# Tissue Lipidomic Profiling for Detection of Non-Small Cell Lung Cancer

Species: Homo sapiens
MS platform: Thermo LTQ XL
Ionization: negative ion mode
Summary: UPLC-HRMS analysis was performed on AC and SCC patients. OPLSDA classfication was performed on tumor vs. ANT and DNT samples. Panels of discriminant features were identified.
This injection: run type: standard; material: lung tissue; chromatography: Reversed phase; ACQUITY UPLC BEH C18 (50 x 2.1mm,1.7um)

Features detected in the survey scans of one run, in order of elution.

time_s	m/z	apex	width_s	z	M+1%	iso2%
722	134.8936	3.8e4	16	-	-	-
722	310.0896	2.5e4	16	-	-	-
722	202.9394	2.5e4	25	-	-	-
722	206.0715	2.4e4	9	-	-	-
722	153.0184	2.3e4	26	-	-	-
722	222.0783	2.2e4	9	-	-	-
722	409.0848	2.2e4	8	-	-	-
722	198.0411	2.1e4	16	-	-	-
722	221.0465	1.8e4	11	-	-	-
722	142.0500	1.7e4	12	-	-	-
723	471.9840	3.4e4	49	-	-	-
723	367.2647	3.2e4	29	-	-	-
723	250.9651	2.9e4	14	-	-	-
723	372.9020	2.7e4	9	-	-	-
723	224.0574	2.7e4	40	-	-	-
723	728.5331	2.6e4	61	-	-	-
723	103.0387	2.4e4	38	-	-	-
723	291.0341	2.4e4	24	-	-	-
723	185.0815	2.3e4	21	-	-	-
723	169.0863	2.2e4	15	-	-	-
723	168.9886	2.0e4	14	-	-	-
723	251.0415	2.0e4	8	-	-	-
723	205.0515	1.8e4	13	-	-	-
725	193.0293	3.3e4	12	-	-	-
725	136.0393	3.2e4	179	-	-	-
725	219.0088	2.5e4	22	-	-	-
725	210.0780	2.2e4	6	-	-	-
725	342.1292	1.8e4	7	-	-	-
726	213.0415	3.5e4	21	-	-	-
726	295.0823	3.2e4	22	-	-	-
726	258.9517	2.6e4	24	-	-	-
726	215.0571	2.4e4	20	-	-	-
726	126.9063	2.1e4	7	-	-	-
726	381.0881	2.1e4	7	-	-	-
727	579.0767	5.0e4	54	-	-	-
727	255.0723	3.1e4	39	-	-	-
727	164.8947	3.1e4	24	-	-	-
727	208.0623	2.9e4	53	-	-	-
728	259.9341	3.0e4	22	-	-	-
728	353.9550	3.0e4	39	-	-	-
728	366.9407	2.9e4	15	-	-	-
728	205.0252	2.7e4	42	-	-	-
728	135.9699	2.3e4	12	-	-	-
728	252.0391	2.3e4	15	-	-	-
728	170.0717	2.1e4	13	-	-	-
728	145.0860	2.0e4	12	-	-	-
728	313.0555	1.8e4	13	-	-	-
729	131.0352	5.6e4	13	-	-	-
729	184.8891	2.4e4	6	-	-	-
729	226.0368	2.3e4	9	-	-	-
729	337.2062	1.8e4	11	-	-	-
730	181.0627	4.7e4	32	-	-	-
730	427.1296	2.2e4	11	-	-	-
730	374.9076	2.0e4	12	-	-	-
732	455.0619	3.7e4	40	-	-	-
732	232.9147	3.1e4	68	-	-	-
732	193.0513	2.9e4	26	-	-	-
732	683.1224	2.7e4	11	-	-	-
732	151.0503	2.6e4	28	-	-	-
732	178.0615	2.5e4	15	-	-	-
732	183.0041	2.2e4	16	-	-	-
732	238.0734	2.0e4	7	-	-	-
733	295.0476	3.5e4	26	-	-	-
733	100.9323	2.7e4	51	-	-	-
733	124.9981	2.7e4	19	-	-	-
733	206.0464	2.6e4	13	-	-	-
733	280.9974	2.1e4	12	-	-	-
733	396.1127	1.6e4	14	-	-	-
734	134.0461	2.9e4	15	-	-	-
734	168.0560	2.7e4	22	-	-	-
734	368.8900	2.4e4	14	-	-	-
734	127.0385	1.9e4	18	-	-	-
735	700.9089	3.2e4	15	-	-	-
735	271.2284	2.6e4	12	-	-	-
735	452.9235	2.5e4	9	-	-	-
735	387.0107	2.2e4	16	-	-	-
735	331.9730	2.2e4	8	-	-	-
735	170.0463	2.0e4	7	-	-	-
736	362.9414	2.9e4	75	-	-	-
736	372.9021	2.4e4	7	-	-	-
736	158.0715	2.0e4	7	-	-	-
737	102.9555	3.7e4	25	-	-	-
737	707.1838	3.4e4	21	-	-	-
737	262.9787	3.0e4	47	-	-	-
737	251.0231	2.9e4	25	-	-	-
737	302.8200	2.6e4	31	-	-	-
737	286.9701	2.2e4	11	-	-	-
737	201.0773	2.1e4	5	-	-	-
737	201.0413	2.0e4	11	-	-	-
737	221.0299	2.0e4	15	-	-	-
737	248.0291	1.7e4	13	-	-	-
739	435.0449	3.6e4	136	-	-	-
739	340.2036	2.4e4	16	-	-	-
739	187.0143	2.3e4	42	-	-	-
739	409.0848	2.1e4	12	-	-	-
739	150.9819	1.5e4	8	-	-	-
740	345.0619	2.9e4	34	-	-	-
740	507.1126	2.8e4	12	-	-	-
740	166.0403	2.6e4	9	-	-	-
740	295.0130	2.3e4	25	-	-	-
740	248.9555	2.0e4	32	-	-	-
740	171.1019	1.9e4	7	-	-	-
740	215.0324	1.9e4	13	-	-	-
741	307.1456	2.1e4	18	-	-	-
741	257.8424	2.1e4	13	-	-	-
742	296.9479	4.4e4	61	-	-	-
742	320.9629	3.9e4	26	-	-	-
742	159.0555	3.1e4	95	-	-	-
742	140.0343	3.0e4	56	-	-	-
742	255.9297	2.2e4	12	-	-	-
742	127.0138	2.1e4	15	-	-	-
743	487.0270	3.4e4	60	-	-	-
743	366.9405	2.7e4	16	-	-	-
743	306.9383	2.5e4	29	-	-	-
743	179.9805	2.1e4	8	-	-	-
745	185.9682	3.9e4	44	-	-	-
745	175.0505	2.7e4	26	-	-	-
745	198.0667	2.5e4	11	-	-	-
745	509.0082	2.2e4	11	-	-	-
745	505.0992	2.1e4	11	-	-	-
745	205.0250	2.0e4	12	-	-	-
745	130.9914	1.9e4	6	-	-	-
746	483.0980	2.0e4	9	-	-	-
747	143.0349	5.1e4	12	-	-	-
747	170.0463	2.6e4	15	-	-	-
747	226.9658	2.6e4	29	-	-	-
747	221.8004	2.6e4	15	-	-	-
747	151.0503	2.4e4	27	-	-	-
748	250.0448	2.5e4	18	-	-	-
748	145.0861	2.1e4	7	-	-	-
748	127.0390	1.7e4	6	-	-	-
749	125.8991	2.6e4	16	-	-	-
749	724.9105	2.6e4	19	-	-	-
749	187.0373	2.5e4	16	-	-	-
749	178.9483	2.4e4	12	-	-	-
749	203.0566	1.7e4	9	-	-	-
750	181.1376	2.7e4	55	-	-	-
750	222.0418	2.6e4	18	-	-	-
750	129.0124	2.3e4	44	-	-	-
750	808.9922	2.3e4	11	-	-	-
750	201.0413	2.3e4	24	-	-	-
752	143.0351	4.3e4	6	-	-	-
752	258.9516	4.1e4	28	-	-	-
752	327.0715	2.8e4	7	-	-	-
752	164.8354	2.7e4	14	-	-	-
752	649.5542	2.5e4	18	-	-	-
752	453.0870	2.3e4	6	-	-	-
752	198.0667	2.1e4	9	-	-	-
753	212.0574	2.9e4	29	-	-	-
753	342.1292	2.2e4	29	-	-	-
753	171.1020	1.8e4	14	-	-	-
753	518.9896	1.7e4	8	-	-	-
754	323.0600	2.9e4	45	-	-	-
754	528.0855	2.1e4	11	-	-	-
754	266.0397	2.1e4	12	-	-	-
754	179.0350	1.9e4	15	-	-	-
755	112.9980	3.3e4	35	-	-	-
755	224.0574	2.6e4	38	-	-	-
755	103.0388	2.3e4	8	-	-	-
755	331.9729	2.2e4	14	-	-	-
756	113.0174	3.1e4	33	-	-	-
756	136.0393	3.0e4	33	-	-	-
756	341.0495	2.9e4	13	-	-	-
756	127.0138	2.4e4	12	-	-	-
756	234.1581	2.2e4	19	-	-	-
756	225.0780	2.1e4	6	-	-	-
757	147.0297	3.0e4	49	-	-	-
757	683.2252	2.8e4	21	-	-	-
757	230.9559	2.6e4	11	-	-	-
757	707.1837	2.1e4	11	-	-	-
757	368.8899	2.1e4	9	-	-	-
757	148.0143	2.1e4	7	-	-	-
759	143.0351	4.6e4	7	-	-	-
759	174.0013	3.4e4	67	-	-	-
759	208.0624	2.9e4	11	-	-	-
759	415.9254	2.8e4	31	-	-	-
759	343.1248	2.6e4	9	-	-	-
759	202.9393	2.2e4	11	-	-	-
760	289.0559	5.5e4	28	-	-	-
760	163.0141	4.8e4	32	-	-	-
760	295.0476	3.7e4	7	-	-	-
760	366.9405	3.0e4	9	-	-	-
760	545.0706	2.9e4	28	-	-	-
760	189.8884	2.7e4	22	-	-	-
760	166.0138	2.6e4	24	-	-	-
760	300.9025	2.3e4	14	-	-	-
760	191.0569	2.2e4	6	-	-	-
760	191.0456	2.2e4	11	-	-	-
760	728.5325	2.1e4	11	-	-	-
761	236.0289	4.3e4	108	-	-	-
761	155.8732	4.2e4	41	-	-	-
761	201.0776	3.1e4	20	-	-	-
761	219.0089	2.7e4	24	-	-	-
761	210.0416	2.3e4	5	-	-	-
761	289.9372	2.3e4	8	-	-	-
761	308.0406	2.1e4	29	-	-	-
761	195.0301	2.1e4	9	-	-	-
761	199.0973	2.0e4	6	-	-	-
762	446.9066	3.9e4	99	-	-	-
762	165.0298	2.8e4	8	-	-	-
